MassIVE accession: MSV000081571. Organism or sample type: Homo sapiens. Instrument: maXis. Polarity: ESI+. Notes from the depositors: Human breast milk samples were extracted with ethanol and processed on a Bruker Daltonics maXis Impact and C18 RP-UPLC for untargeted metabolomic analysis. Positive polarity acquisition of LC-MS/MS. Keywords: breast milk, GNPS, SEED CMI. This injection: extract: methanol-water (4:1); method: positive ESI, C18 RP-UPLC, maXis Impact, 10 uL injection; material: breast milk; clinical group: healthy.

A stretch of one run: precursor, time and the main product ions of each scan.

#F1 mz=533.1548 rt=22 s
Ion m/z          abundance (%)
=================================
182.034          22.94
191.040          31.93
200.045          24.02
242.053          3.91
261.030          5.40
263.059          22.63
272.065          38.28
279.038          11.66
281.070          25.39
321.049          12.48
323.080          5.47
344.088          9.68
353.092          40.82
354.099          3.46
362.096          100.00
363.061          5.35
363.099          5.35
381.071          3.75

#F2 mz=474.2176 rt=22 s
Ion m/z          abundance (%)
=================================
86.097           40.87
91.039           2.95
97.030           8.67
98.032           2.66
116.034          4.48
117.055          2.71
128.045          3.49
129.057          3.16
130.081          2.71
132.077          13.17
132.101          100.00
133.062          3.16
133.105          15.27
145.049          8.59
163.060          7.51
228.979          3.38
365.102          4.05
438.206          3.27

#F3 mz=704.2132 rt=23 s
Ion m/z          abundance (%)
=================================
145.049          4.11
163.060          13.48
325.113          4.60
353.091          4.79
362.097          28.91
363.098          2.73
365.105          100.00
366.109          5.66

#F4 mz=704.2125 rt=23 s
Ion m/z          abundance (%)
=================================
145.049          4.21
163.060          12.08
272.064          2.34
325.111          4.94
353.091          5.11
362.097          28.54
363.099          3.27
365.105          100.00
366.109          5.72

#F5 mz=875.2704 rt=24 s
Ion m/z          abundance (%)
=================================
353.093          5.44
362.097          100.00
363.099          9.65
364.094          2.78
533.154          10.35
533.654          6.56

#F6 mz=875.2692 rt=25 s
Ion m/z          abundance (%)
=================================
353.092          3.48
362.097          100.00
363.097          7.22
364.093          2.30
533.154          11.17
533.653          5.15

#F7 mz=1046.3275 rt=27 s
Ion m/z          abundance (%)
=================================
163.061          4.93
325.115          7.27
343.121          3.85
362.097          100.00
363.101          5.40
364.097          3.11
365.106          14.38
533.154          34.01
533.654          14.17
534.156          5.47

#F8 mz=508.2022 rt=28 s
Ion m/z          abundance (%)
=================================
103.053          5.73
120.081          100.00
121.084          8.11
131.049          4.65
145.050          4.44
149.058          7.09
166.086          92.92
167.089          4.62
264.067          3.13
353.087          2.64
365.103          10.35

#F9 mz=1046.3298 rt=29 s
Ion m/z          abundance (%)
=================================
163.061          5.23
325.115          7.92
343.125          4.53
353.092          2.43
360.147          2.25
362.097          100.00
363.097          7.32
365.107          14.12
533.154          35.60
533.656          15.55
534.159          5.41

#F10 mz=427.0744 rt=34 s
Ion m/z          abundance (%)
=================================
119.017          7.50
134.995          6.65
138.053          6.32
177.007          21.90
189.006          18.91
201.004          13.62
203.025          22.62
207.013          10.36
219.021          33.50
237.030          20.28
261.030          63.57
263.067          11.08
272.066          7.43
279.039          100.00
280.060          6.71
291.045          10.69
297.052          7.04
307.033          12.45

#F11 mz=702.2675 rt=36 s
Ion m/z          abundance (%)
=================================
127.038          4.34
145.050          14.04
163.060          29.30
164.065          3.34
182.041          2.15
263.063          6.65
272.065          16.91
281.071          7.43
325.112          17.81
326.121          2.66
343.122          4.02
344.089          5.65
353.093          13.31
354.092          2.06
362.098          100.00
363.096          3.96
365.103          24.08
435.127          2.15

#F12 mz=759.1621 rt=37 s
Ion m/z          abundance (%)
=================================
129.063          9.01
261.024          11.47
279.039          55.81
321.047          100.00
322.049          7.45
365.095          9.19
381.069          9.01
417.046          35.67
418.045          7.45
419.043          9.25
419.064          9.19
435.060          44.80
437.055          17.11
483.102          89.21
484.108          19.89
484.992          7.87
603.148          43.85
604.161          18.49

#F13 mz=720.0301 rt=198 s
Ion m/z          abundance (%)
=================================
130.052          26.83
136.075          33.67
157.108          27.91
183.150          100.00
199.070          28.34
211.143          23.83
243.129          24.10
382.256          41.80
575.921          39.23
576.261          78.66
576.586          27.54
576.930          44.46
588.012          27.10
588.346          33.94
683.393          28.52
692.395          41.55
694.299          35.86
694.798          27.64

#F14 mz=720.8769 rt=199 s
Ion m/z          abundance (%)
=================================
102.056          57.47
157.104          24.32
167.082          21.37
175.119          36.28
183.149          100.00
211.143          28.74
237.133          29.71
254.162          21.86
272.135          21.67
550.000          23.33
575.929          70.41
576.595          28.03
588.346          28.93
591.273          22.35
683.056          28.44
692.716          28.44
693.817          27.34
715.726          29.81

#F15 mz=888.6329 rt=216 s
Ion m/z          abundance (%)
=================================
120.079          22.75
183.149          31.27
191.115          14.16
211.142          40.67
219.111          37.33
220.115          10.82
286.175          100.00
287.180          8.93
348.158          9.35
388.208          7.82
605.285          8.37
612.527          7.40
752.675          7.26
773.783          8.58
776.808          9.42
781.758          7.26
785.170          11.87
879.651          7.68

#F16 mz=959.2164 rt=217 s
Ion m/z          abundance (%)
=================================
86.099           2.21
101.073          2.83
183.149          18.19
189.123          5.88
211.145          20.57
212.142          2.76
286.176          100.00
287.177          14.83
385.246          3.10
401.241          2.00
787.850          3.19
804.876          2.35
858.401          3.18
858.651          2.71
858.906          5.66
888.171          2.15

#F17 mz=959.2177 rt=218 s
Ion m/z          abundance (%)
=================================
183.148          26.78
184.152          4.29
189.122          2.89
211.144          15.33
212.147          4.47
286.175          100.00
287.180          17.92
288.188          4.09
385.245          4.37
386.254          2.69
673.331          2.28
716.357          2.37
730.590          3.31
787.606          2.43
858.403          7.86
858.664          3.67
858.898          3.24
859.405          2.68

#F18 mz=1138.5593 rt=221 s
Ion m/z          abundance (%)
=================================
183.146          20.43
211.143          18.33
233.166          14.73
286.176          100.00
287.174          11.52
337.100          13.68
385.242          7.46
900.762          6.81
980.733          7.99
981.489          6.81
1010.293         7.34
1037.746         9.76
1042.272         8.91
1042.752         7.20
1067.039         10.87
1067.755         8.97
1074.531         7.14
1138.559         21.88

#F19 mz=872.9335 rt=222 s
Ion m/z          abundance (%)
=================================
86.098           5.81
101.073          5.50
120.081          4.57
129.102          4.49
157.135          37.08
158.135          8.62
183.150          39.40
184.153          6.99
185.131          8.39
189.124          7.23
211.144          32.67
244.094          16.56
286.177          100.00
287.178          20.89
385.170          4.72
428.212          6.40
729.407          4.65
815.424          5.50

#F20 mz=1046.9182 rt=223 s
Ion m/z          abundance (%)
=================================
129.101          5.10
157.132          11.21
183.150          19.53
189.126          6.04
197.129          4.33
211.144          21.18
212.148          5.67
217.080          4.87
286.175          100.00
287.179          17.22
288.177          5.40
735.388          5.24
884.780          5.44
910.026          4.53
940.876          4.80
989.888          5.87
1039.194         4.23
1043.717         4.23

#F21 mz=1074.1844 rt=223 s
Ion m/z          abundance (%)
=================================
129.064          3.69
183.147          14.18
211.143          15.52
212.147          5.15
286.177          100.00
287.179          11.09
401.238          5.98
454.734          3.92
751.323          7.81
806.348          4.25
840.806          4.35
845.396          6.81
896.080          4.62
896.384          3.79
896.763          3.95
898.488          3.82
940.097          4.28
946.429          4.05

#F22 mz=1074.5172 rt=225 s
Ion m/z          abundance (%)
=================================
138.056          6.70
158.962          7.39
183.149          46.92
211.147          17.33
286.174          100.00
287.181          17.96
383.259          6.82
456.289          7.28
643.853          7.44
645.309          6.87
723.830          7.61
726.374          5.97
812.685          11.19
897.070          8.01
904.499          7.21
932.411          6.76
940.092          17.85
1011.468         7.95

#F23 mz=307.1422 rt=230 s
Ion m/z          abundance (%)
=================================
80.057           4.40
92.051           6.32
111.045          3.87
127.050          5.95
131.003          5.06
149.015          7.24
155.037          6.85
156.010          5.62
156.075          11.51
167.024          7.81
173.047          11.64
180.986          3.77
191.059          18.35
198.049          3.84
209.068          100.00
210.075          9.19
227.082          6.32
245.106          4.30

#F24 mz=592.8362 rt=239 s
Ion m/z          abundance (%)
=================================
120.081          49.98
129.101          32.15
171.113          26.86
185.092          40.99
197.103          37.62
198.125          25.63
217.134          50.34
226.118          100.00
227.122          25.39
244.166          71.04
245.128          41.06
296.173          28.49
313.198          23.54
339.205          52.25
341.147          23.94
444.240          27.37
507.225          38.04
582.359          55.52

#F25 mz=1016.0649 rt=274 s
Ion m/z          abundance (%)
=================================
143.117          34.91
169.135          77.59
171.111          30.15
183.148          45.24
197.129          66.11
205.120          34.25
211.142          42.31
268.164          33.89
282.180          28.76
325.187          100.00
396.223          32.59
456.277          28.69
509.310          30.27
622.398          35.77
729.403          42.48
863.475          34.86
973.293          28.32
973.544          47.07

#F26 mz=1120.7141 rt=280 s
Ion m/z          abundance (%)
=================================
169.098          37.16
183.148          54.74
198.124          29.22
211.144          67.09
226.117          100.00
233.128          30.76
268.167          38.79
318.146          47.36
340.162          54.25
344.200          24.61
367.234          41.85
410.242          67.29
437.218          25.07
453.248          34.03
473.240          29.88
566.330          44.21
578.299          32.28
1037.548         31.54

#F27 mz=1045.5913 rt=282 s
Ion m/z          abundance (%)
=================================
183.150          42.60
211.144          32.18
226.118          100.00
261.119          28.30
318.148          31.62
323.170          33.33
340.161          37.82
354.177          60.21
367.235          28.86
410.240          41.06
425.249          29.64
453.239          48.80
480.332          26.10
566.332          28.17
572.324          26.22
776.468          29.96
812.435          25.61
889.544          28.78

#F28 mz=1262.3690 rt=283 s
Ion m/z          abundance (%)
=================================
183.149          52.93
211.143          64.26
226.119          100.00
233.127          33.15
268.165          59.86
282.181          39.84
340.159          50.83
367.233          68.51
410.240          73.93
437.217          45.21
453.243          59.62
473.238          52.59
566.330          64.36
578.295          59.77
973.502          43.55
1071.557         85.45
1072.056         95.70
1072.559         45.92

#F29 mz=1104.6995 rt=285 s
Ion m/z          abundance (%)
=================================
183.148          91.75
198.124          38.92
211.143          72.36
217.137          31.47
226.119          100.00
245.127          42.87
261.120          35.52
268.165          52.39
340.163          52.44
367.236          29.98
410.240          60.94
437.219          52.88
453.251          27.83
473.241          35.16
1071.565         34.99
1072.062         68.70
1072.569         38.87
1073.077         29.13

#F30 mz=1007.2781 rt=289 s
Ion m/z          abundance (%)
=================================
169.097          23.90
183.149          46.51
198.123          27.08
211.146          58.40
217.135          28.32
226.119          100.00
244.166          27.44
245.127          58.11
261.120          24.27
268.162          25.37
340.163          42.33
410.241          38.06
453.249          28.32
473.239          23.66
578.297          29.71
584.303          43.82
677.396          25.98
942.479          27.44

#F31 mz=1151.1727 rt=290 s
Ion m/z          abundance (%)
=================================
183.148          38.67
211.143          37.55
226.119          100.00
245.127          32.40
268.166          39.28
340.163          33.54
344.193          26.00
367.234          27.08
410.240          42.99
453.245          31.81
473.241          26.66
566.329          32.76
578.303          36.79
584.305          44.02
584.810          39.04
677.390          26.10
776.463          30.37
889.549          27.25

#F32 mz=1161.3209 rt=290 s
Ion m/z          abundance (%)
=================================
183.149          69.53
211.143          57.76
226.116          100.00
245.129          39.60
268.164          50.10
315.203          33.30
318.147          42.85
340.165          45.68
344.201          35.03
367.231          32.42
410.236          65.23
453.240          34.77
465.213          37.60
473.239          60.01
619.823          54.30
620.329          44.85
636.296          30.27
717.885          29.03

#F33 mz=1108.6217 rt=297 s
Ion m/z          abundance (%)
=================================
126.053          9.91
183.147          22.20
204.089          10.34
211.144          13.32
226.119          59.86
227.119          9.67
257.128          9.32
327.172          9.20
345.177          100.00
346.180          24.17
388.165          11.00
436.252          26.25
452.291          13.09
555.314          9.17
556.311          9.28
598.305          12.14
697.365          9.52
780.429          23.43

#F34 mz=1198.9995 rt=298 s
Ion m/z          abundance (%)
=================================
183.150          26.59
211.142          23.14
226.119          72.27
244.168          20.32
323.170          22.84
327.164          22.35
436.254          53.81
437.258          19.04
469.274          21.47
470.242          15.34
511.286          33.20
598.306          23.85
624.372          25.34
687.382          87.11
687.882          100.00
688.389          28.66
1059.613         17.68
1060.625         18.38

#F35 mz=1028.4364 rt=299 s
Ion m/z          abundance (%)
=================================
183.149          60.94
198.125          26.17
199.145          28.20
211.144          69.58
226.118          100.00
323.173          31.20
327.162          32.71
436.253          78.37
469.272          24.46
470.242          38.62
511.288          22.36
533.315          25.12
598.294          46.48
640.886          26.68
687.380          37.89
687.878          53.12
688.384          24.58
753.452          21.24

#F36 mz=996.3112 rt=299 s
Ion m/z          abundance (%)
=================================
183.148          49.12
198.124          39.33
211.143          28.81
217.131          22.90
226.118          100.00
226.156          20.67
227.116          19.89
268.163          20.72
309.155          22.22
323.170          30.03
354.175          30.22
410.241          21.15
436.251          24.76
500.279          23.97
507.218          19.89
566.324          21.01
624.368          29.05
776.473          27.20

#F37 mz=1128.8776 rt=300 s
Ion m/z          abundance (%)
=================================
115.084          19.31
129.100          18.47
138.055          22.47
183.149          37.77
211.143          44.68
226.119          100.00
226.156          23.78
260.110          19.48
327.163          31.54
366.138          36.67
436.256          32.03
458.259          17.75
470.245          18.42
507.224          22.30
598.295          28.00
624.365          36.47
697.369          17.75
1059.618         19.02

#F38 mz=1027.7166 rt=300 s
Ion m/z          abundance (%)
=================================
115.085          19.64
138.054          18.03
169.131          14.05
183.150          50.34
198.125          26.98
211.145          52.88
226.117          100.00
323.172          18.62
327.163          23.84
339.202          15.19
436.252          42.90
469.278          26.00
507.224          14.60
511.285          17.82
598.305          27.64
687.379          35.45
687.884          24.06
905.485          16.65

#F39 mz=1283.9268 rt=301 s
Ion m/z          abundance (%)
=================================
183.149          32.47
200.138          15.49
211.145          30.86
226.118          100.00
268.167          22.94
282.182          22.40
323.173          37.38
327.165          22.86
367.234          18.63
436.253          55.57
440.251          17.11
470.245          27.69
511.288          27.00
566.329          16.69
598.299          24.94
624.368          23.47
946.526          23.11
1143.644         26.25

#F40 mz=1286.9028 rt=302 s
Ion m/z          abundance (%)
=================================
183.148          59.08
211.143          46.34
226.119          100.00
260.104          15.49
268.167          19.79
323.172          26.90
410.239          30.83
436.255          56.98
437.253          24.45
453.242          16.91
511.285          22.44
598.297          21.15
624.373          20.17
640.878          16.91
893.488          15.48
1135.606         15.43
1136.101         21.04
1136.619         17.26

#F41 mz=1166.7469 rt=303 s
Ion m/z          abundance (%)
=================================
183.150          49.76
211.144          63.72
226.118          100.00
323.170          30.86
327.165          23.21
354.175          19.54
436.255          47.97
453.246          16.36
470.242          17.88
511.285          23.77
598.300          26.46
624.371          27.34
640.376          33.37
640.885          19.43
697.366          16.10
1016.072         19.29
1059.612         16.98
1143.647         24.40

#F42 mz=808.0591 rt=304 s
Ion m/z          abundance (%)
=================================
110.072          21.35
129.102          17.90
169.134          17.54
181.098          16.98
183.148          55.37
198.122          26.49
211.143          68.36
212.143          18.57
217.133          30.49
226.118          100.00
226.155          20.29
233.129          22.25
245.127          25.34
323.169          26.81
354.174          27.47
436.257          21.56
507.222          20.56
640.385          19.02

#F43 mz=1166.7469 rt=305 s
Ion m/z          abundance (%)
=================================
110.072          15.89
183.148          47.90
198.124          16.76
211.143          40.89
226.118          100.00
226.155          15.65
323.174          29.05
327.167          16.65
436.256          35.33
511.287          24.88
598.303          24.66
624.368          19.73
640.377          32.84
640.884          22.88
697.366          18.14
1016.321         16.25
1059.617         17.03
1143.654         18.54

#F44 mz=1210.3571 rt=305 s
Ion m/z          abundance (%)
=================================
115.086          21.68
169.100          15.11
169.135          16.04
183.149          32.28
198.124          30.49
211.146          28.00
226.119          100.00
268.165          29.25
323.172          19.93
354.181          15.38
367.236          21.79
410.241          18.76
436.254          32.67
453.246          17.64
473.237          32.86
566.328          24.87
862.468          14.03
1143.642         16.36

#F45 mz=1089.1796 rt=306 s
Ion m/z          abundance (%)
=================================
169.133          18.68
183.148          35.96
197.130          12.61
198.124          16.03
211.144          37.65
226.118          100.00
227.115          16.46
245.129          21.34
323.171          18.33
324.225          15.73
327.168          12.05
339.201          14.90
340.162          15.41
436.255          22.24
453.247          18.13
473.238          17.47
507.232          13.99
624.375          15.26

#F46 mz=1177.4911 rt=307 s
Ion m/z          abundance (%)
=================================
183.149          33.86
198.124          30.35
211.146          24.46
226.118          100.00
227.119          26.42
323.169          19.96
327.167          22.24
341.182          56.01
342.182          16.69
436.255          30.44
470.243          14.61
511.288          13.81
598.293          13.89
624.379          23.38
625.382          12.88
697.372          13.75
1059.629         18.73
1060.616         12.34

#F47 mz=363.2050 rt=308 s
Ion m/z          abundance (%)
=================================
183.071          6.46
201.079          7.95
219.089          23.13
237.101          100.00
238.104          10.87
255.111          11.51
363.202          2.65

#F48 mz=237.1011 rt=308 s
Ion m/z          abundance (%)
=================================
94.902           1.64
96.938           1.61
105.001          1.86
110.979          2.22
119.087          1.67
131.001          2.23
138.049          2.01
151.005          1.64
158.019          1.74
161.027          2.25
165.006          4.20
167.020          2.64
183.068          19.35
184.075          1.64
201.079          17.91
219.091          20.28
220.096          5.24
237.100          100.00

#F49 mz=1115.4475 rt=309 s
Ion m/z          abundance (%)
=================================
183.152          29.79
197.127          21.14
211.143          34.38
226.118          100.00
226.157          26.98
257.122          19.42
261.122          19.08
268.166          22.09
340.161          19.56
355.186          19.70
410.242          22.45
422.237          18.40
436.257          58.25
572.322          25.95
598.299          31.49
624.377          19.97
663.419          20.18
776.447          19.01

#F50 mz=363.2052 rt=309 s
Ion m/z          abundance (%)
=================================
183.070          9.14
201.079          12.38
202.081          3.36
219.089          21.17
219.135          2.60
237.051          2.86
237.101          100.00
238.103          6.72
255.111          17.68

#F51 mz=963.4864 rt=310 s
Ion m/z          abundance (%)
=================================
101.072          16.15
136.074          27.22
169.134          25.32
183.149          39.75
198.127          32.47
211.145          73.39
226.117          100.00
226.156          18.49
323.168          35.96
340.161          17.48
354.178          22.39
410.242          15.49
436.254          17.48
598.302          21.55
624.370          27.66
889.530          15.66
889.733          21.95
890.081          19.07

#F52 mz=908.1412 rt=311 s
Ion m/z          abundance (%)
=================================
110.073          23.80
115.088          18.66
120.079          15.60
129.101          16.54
169.131          14.59
183.150          51.27
197.132          18.95
198.127          14.64
200.139          18.86
211.145          40.09
217.133          18.47
226.119          100.00
226.153          24.77
245.131          19.80
323.172          20.94
339.204          27.17
453.255          15.09
598.305          14.72

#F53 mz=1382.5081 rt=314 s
Ion m/z          abundance (%)
=================================
211.145          39.77
226.118          61.08
244.167          35.52
268.168          49.93
318.143          37.84
367.232          66.60
410.242          58.74
473.242          46.29
480.319          45.78
566.327          40.92
578.302          65.09
584.312          38.62
736.370          42.97
1167.611         53.42
1284.699         43.63
1363.731         100.00
1364.729         59.23
1365.725         42.72

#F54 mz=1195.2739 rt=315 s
Ion m/z          abundance (%)
=================================
183.149          46.41
185.094          27.44
211.142          41.26
226.119          100.00
268.130          76.07
286.141          27.15
327.164          27.98
371.226          28.34
381.212          48.17
399.222          50.44
400.226          24.76
436.254          52.15
511.286          41.26
624.370          28.10
1059.614         32.42
1060.918         26.03
1143.658         31.79
1144.663         25.34

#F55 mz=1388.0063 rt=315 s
Ion m/z          abundance (%)
=================================
211.143          25.42
226.117          35.01
244.162          22.34
268.163          25.15
318.145          22.81
340.167          29.27
367.234          52.54
410.238          44.56
460.218          35.06
473.234          23.97
682.364          37.35
683.371          26.46
736.365          58.74
961.484          23.93
1167.621         26.68
1363.734         100.00
1364.734         64.31
1365.737         36.72

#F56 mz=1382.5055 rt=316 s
Ion m/z          abundance (%)
=================================
183.150          39.97
226.119          45.12
244.168          73.00
268.166          51.37
367.233          76.17
410.238          67.19
473.240          45.63
566.327          47.85
578.308          39.14
584.308          43.51
683.367          37.28
736.365          47.51
1167.598         46.34
1168.613         38.55
1284.697         54.79
1363.720         100.00
1364.733         95.26
1365.729         45.56

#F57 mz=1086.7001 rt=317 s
Ion m/z          abundance (%)
=================================
183.147          40.62
211.142          75.54
226.117          100.00
227.123          28.17
268.127          51.12
286.141          67.82
309.158          25.59
323.172          33.23
354.179          42.50
371.225          24.44
381.210          45.58
399.224          31.32
436.257          31.59
507.220          25.10
511.285          29.08
624.366          32.50
697.365          27.56
905.493          25.22

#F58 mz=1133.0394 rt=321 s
Ion m/z          abundance (%)
=================================
136.074          16.33
169.096          18.70
169.130          24.56
183.149          48.51
211.143          21.91
226.119          100.00
227.118          18.42
245.130          20.73
268.164          23.17
280.172          18.21
323.178          19.40
340.155          18.21
340.185          16.47
410.240          22.27
436.251          23.17
440.252          20.65
566.335          24.01
679.417          22.19

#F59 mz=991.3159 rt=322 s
Ion m/z          abundance (%)
=================================
183.148          46.58
198.123          42.46
211.144          43.73
212.144          20.52
217.135          23.27
226.116          100.00
226.158          29.27
245.127          17.38
323.173          28.81
324.221          16.31
327.167          22.79
339.202          26.34
422.243          19.19
453.246          19.65
507.225          22.66
511.290          26.00
624.377          24.60
640.376          20.92

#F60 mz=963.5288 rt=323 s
Ion m/z          abundance (%)
=================================
115.088          13.95
169.096          14.48
169.135          29.61
183.150          31.18
198.132          11.84
211.147          45.00
226.118          100.00
227.120          14.54
233.129          11.51
260.119          17.83
280.162          14.48
323.173          35.25
327.162          17.30
340.162          23.22
410.237          13.29
420.245          13.82
889.547          11.25
919.446          14.60
